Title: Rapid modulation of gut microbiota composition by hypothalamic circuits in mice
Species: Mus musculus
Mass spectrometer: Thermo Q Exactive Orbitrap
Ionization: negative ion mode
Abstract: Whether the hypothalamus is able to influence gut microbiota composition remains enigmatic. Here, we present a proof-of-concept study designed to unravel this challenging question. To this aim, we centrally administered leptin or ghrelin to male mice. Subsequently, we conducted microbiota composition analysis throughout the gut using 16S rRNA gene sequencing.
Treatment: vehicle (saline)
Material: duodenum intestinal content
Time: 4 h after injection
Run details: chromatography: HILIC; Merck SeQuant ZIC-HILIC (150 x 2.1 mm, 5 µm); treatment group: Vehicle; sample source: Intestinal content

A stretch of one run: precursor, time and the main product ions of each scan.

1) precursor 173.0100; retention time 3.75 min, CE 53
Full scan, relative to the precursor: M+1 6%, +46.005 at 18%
71.0140 999
124.9908 805
71.8812 563
54.9549 477

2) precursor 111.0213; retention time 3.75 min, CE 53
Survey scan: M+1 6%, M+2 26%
91.9920 999
79.9578 437
111.0214 254
91.9868 247

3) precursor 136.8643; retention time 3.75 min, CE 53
136.8641 999
91.9905 305
67.4848 250
62.7857 225
62.6112 217
79.9574 208
84.3218 199
56.6891 194
50.3974 178

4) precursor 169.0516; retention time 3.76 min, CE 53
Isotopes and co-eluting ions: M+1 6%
77.9197 999
62.0433 972
142.0404 961
91.9938 949
142.9661 837

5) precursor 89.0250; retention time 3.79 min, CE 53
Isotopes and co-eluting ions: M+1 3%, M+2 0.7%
89.0251 999
71.0140 28
87.0096 18
56.9219 8

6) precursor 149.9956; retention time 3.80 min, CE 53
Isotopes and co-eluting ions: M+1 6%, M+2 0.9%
149.9955 999
91.9918 469
106.0059 464
68.7973 271
148.3938 264
70.1385 231
88.2414 212
52.8257 188

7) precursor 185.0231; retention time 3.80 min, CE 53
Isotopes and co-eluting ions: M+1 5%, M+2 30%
68.9958 999
133.8949 300
163.4321 241
66.5282 223
127.0213 216
122.7511 207
77.1348 196
69.7013 187

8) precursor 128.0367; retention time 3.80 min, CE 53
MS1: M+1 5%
128.0367 999
91.9906 571
82.1673 153
95.4873 136
106.3143 133
54.2783 129
105.1221 129
65.7326 128
73.2145 124
101.5706 122
72.1269 117

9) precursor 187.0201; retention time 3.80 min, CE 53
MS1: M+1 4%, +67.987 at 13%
122.3045 999
101.6489 950
63.3098 885
73.6874 827
60.1533 801

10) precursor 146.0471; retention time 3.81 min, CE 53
91.9921 999
58.9962 355
74.0250 270
100.0131 228
62.8941 200
95.1217 200

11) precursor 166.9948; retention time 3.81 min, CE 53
68.9958 999
91.9901 460
122.1101 429
85.9227 411

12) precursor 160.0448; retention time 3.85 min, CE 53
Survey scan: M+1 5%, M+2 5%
59.2271 999
60.0537 989
55.5917 987
73.2211 966
57.5906 857

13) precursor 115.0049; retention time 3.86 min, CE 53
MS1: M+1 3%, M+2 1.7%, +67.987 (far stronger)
75.4582 999
59.1557 985
74.7508 934
79.9967 912
62.5966 901

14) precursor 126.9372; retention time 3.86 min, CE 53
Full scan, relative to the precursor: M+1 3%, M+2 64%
82.9465 999
91.9901 406
52.9566 139

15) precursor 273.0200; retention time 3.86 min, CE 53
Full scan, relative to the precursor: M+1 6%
91.9923 999
68.9959 799
89.0249 391
183.7845 254

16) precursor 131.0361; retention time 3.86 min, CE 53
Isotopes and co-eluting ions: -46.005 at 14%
90.2702 999
124.6790 984
114.0680 983
58.7479 965
117.6547 959
115.5056 949
85.8700 948
57.3438 883
80.5254 780

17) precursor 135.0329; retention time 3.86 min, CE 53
92.0261 999
89.0249 753
88.8891 478
57.0500 474

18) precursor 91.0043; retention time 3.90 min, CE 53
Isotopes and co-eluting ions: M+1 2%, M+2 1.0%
87.9299 999
88.0446 910
88.2650 849

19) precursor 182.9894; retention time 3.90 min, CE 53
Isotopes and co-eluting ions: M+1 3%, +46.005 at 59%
68.9958 999
112.9871 231

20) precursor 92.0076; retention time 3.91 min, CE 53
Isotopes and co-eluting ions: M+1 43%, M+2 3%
57.5482 999
61.5205 925
66.7987 920

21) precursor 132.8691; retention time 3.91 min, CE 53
132.8694 999
68.9958 481
112.9871 99
115.0050 67
53.9606 48
66.0863 47

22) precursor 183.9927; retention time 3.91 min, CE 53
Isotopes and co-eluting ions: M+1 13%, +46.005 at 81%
68.9958 999
69.9993 465
113.9902 222
112.9869 111
100.9936 56

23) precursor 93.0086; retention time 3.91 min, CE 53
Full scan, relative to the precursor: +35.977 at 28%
93.0103 999
65.0146 719
65.9987 311
64.0071 276

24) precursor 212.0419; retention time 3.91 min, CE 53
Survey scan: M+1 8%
61.9883 999
86.6867 160
65.0019 148
159.1495 147
171.4454 137
66.5020 132
77.6288 131
140.2914 130
73.1265 110
61.7986 110
126.2956 110
67.1791 105
67.7498 104

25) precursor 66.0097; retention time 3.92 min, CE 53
66.0098 999
57.0010 19
59.8741 17

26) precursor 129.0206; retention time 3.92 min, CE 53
84.9438 999
91.9923 397
71.7052 327
82.9319 320
61.1763 302

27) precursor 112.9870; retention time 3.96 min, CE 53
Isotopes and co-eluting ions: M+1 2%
68.9959 999
112.9870 32

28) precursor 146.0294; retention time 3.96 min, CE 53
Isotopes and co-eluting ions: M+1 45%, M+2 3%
96.2763 999
135.4147 987
121.8136 857
85.7252 839
95.4518 794
62.3753 793
80.2594 722

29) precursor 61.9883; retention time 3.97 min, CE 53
61.9883 999

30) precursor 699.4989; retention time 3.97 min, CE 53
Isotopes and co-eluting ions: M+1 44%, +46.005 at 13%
78.9594 999
91.9924 365
283.2645 97
191.0108 66

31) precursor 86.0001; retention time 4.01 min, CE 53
86.0004 999
84.2938 82
72.1899 81
61.8976 76

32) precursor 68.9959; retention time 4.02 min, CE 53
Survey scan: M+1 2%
64.5510 999

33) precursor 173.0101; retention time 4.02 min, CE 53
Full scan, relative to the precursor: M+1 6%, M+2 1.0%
91.9902 999
72.2187 613
102.5468 566
124.9369 547
59.3588 534
63.5915 518
51.4222 460
59.4352 460

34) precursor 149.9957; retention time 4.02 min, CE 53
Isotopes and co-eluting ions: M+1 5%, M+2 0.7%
91.9926 999
133.7633 262
122.3379 246
59.0904 244
56.2619 212
66.9385 201

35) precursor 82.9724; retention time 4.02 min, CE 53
73.5196 999

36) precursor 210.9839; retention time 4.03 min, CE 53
132.2093 999
183.7971 971
207.5526 954
71.8449 941
65.1129 829
59.3688 809

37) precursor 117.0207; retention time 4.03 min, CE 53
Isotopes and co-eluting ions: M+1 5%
95.7695 999
74.6419 951
58.9037 779
61.3466 748

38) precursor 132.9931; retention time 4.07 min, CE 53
68.9959 999
112.9868 166
85.6691 96
80.5365 96
131.2486 94
101.2772 90
94.8495 84
51.6687 81

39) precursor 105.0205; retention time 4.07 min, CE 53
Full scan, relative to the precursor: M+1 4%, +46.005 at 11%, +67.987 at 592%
105.0206 999
75.0092 244
91.9919 196
72.9934 154
84.9995 104
61.0618 95

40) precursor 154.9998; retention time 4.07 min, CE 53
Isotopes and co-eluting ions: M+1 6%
55.0188 999
91.9904 629
50.8383 469
77.3775 459
67.4221 449
72.2266 437
63.6854 411
61.9566 402

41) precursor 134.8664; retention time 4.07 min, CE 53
134.8667 999
92.0267 311
65.0149 149
80.0978 84
79.0916 82
68.9375 78

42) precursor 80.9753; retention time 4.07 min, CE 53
74.6836 999
64.3751 966

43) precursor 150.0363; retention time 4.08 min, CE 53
106.0063 999
91.9922 615
111.0055 579
105.8672 530

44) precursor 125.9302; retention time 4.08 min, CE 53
91.9885 999
125.9302 878
97.0594 727
91.9937 701
56.9869 668

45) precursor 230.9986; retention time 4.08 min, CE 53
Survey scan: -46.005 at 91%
68.9959 999
91.9902 525
83.3927 305
102.3343 247
67.9587 238
73.1912 223
78.1426 217
72.2675 212

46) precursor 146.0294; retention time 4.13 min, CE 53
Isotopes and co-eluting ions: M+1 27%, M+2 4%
91.9914 999
129.0209 349
101.0258 273
57.0344 235

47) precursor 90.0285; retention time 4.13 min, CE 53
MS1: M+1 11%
90.0286 999
69.1510 274
67.3454 255
59.5481 248
53.2368 215

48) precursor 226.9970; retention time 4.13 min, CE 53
91.9920 999
102.8780 931
91.0226 830
58.0192 777

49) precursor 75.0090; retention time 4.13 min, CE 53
75.0092 999
51.3459 329
67.3104 326
52.9431 291

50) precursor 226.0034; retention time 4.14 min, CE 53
79.9579 999
91.9906 808
80.9657 487
96.4303 405
54.3430 353
56.6524 305

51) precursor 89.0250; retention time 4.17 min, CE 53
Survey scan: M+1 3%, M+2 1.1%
89.0252 999
87.0095 27
71.0141 25
70.0211 12

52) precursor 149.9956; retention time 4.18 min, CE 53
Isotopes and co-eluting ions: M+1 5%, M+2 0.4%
149.9961 999
91.9932 902
106.0062 500
56.0497 213

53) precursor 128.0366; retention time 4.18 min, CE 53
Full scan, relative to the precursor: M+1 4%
128.0369 999
91.9909 830
69.4359 182
91.6583 174
94.3911 174

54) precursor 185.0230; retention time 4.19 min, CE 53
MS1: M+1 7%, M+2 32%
68.9958 999
180.6384 611
120.0215 558
57.5138 507
58.6141 500
72.7349 482
54.1304 440
68.0737 435
53.7497 416
50.8615 412

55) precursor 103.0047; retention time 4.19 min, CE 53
73.1041 999
89.1032 892
55.9923 800
50.9548 779

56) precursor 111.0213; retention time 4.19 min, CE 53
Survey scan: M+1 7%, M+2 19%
111.0214 999
104.3912 632
52.6359 553
74.0571 522
83.6613 520
74.4834 519
50.3611 505
54.8619 496

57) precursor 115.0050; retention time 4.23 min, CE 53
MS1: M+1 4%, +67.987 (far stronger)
91.9931 999
91.9881 502
77.8581 459
68.2012 417
63.7241 364
55.5589 347
55.5703 328

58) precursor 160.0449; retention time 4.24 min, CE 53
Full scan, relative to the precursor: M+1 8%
91.9890 999
59.7399 289
137.0672 283
63.3946 274
82.6277 251
70.7932 232
52.8013 213

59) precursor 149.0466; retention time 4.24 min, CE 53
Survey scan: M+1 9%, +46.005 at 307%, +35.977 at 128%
59.0137 999
91.9887 653
98.9022 585
82.9529 528
83.8975 505
85.0814 498

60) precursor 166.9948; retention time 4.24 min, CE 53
91.9925 999
68.9959 527
80.9175 206
52.9967 204
64.0724 185
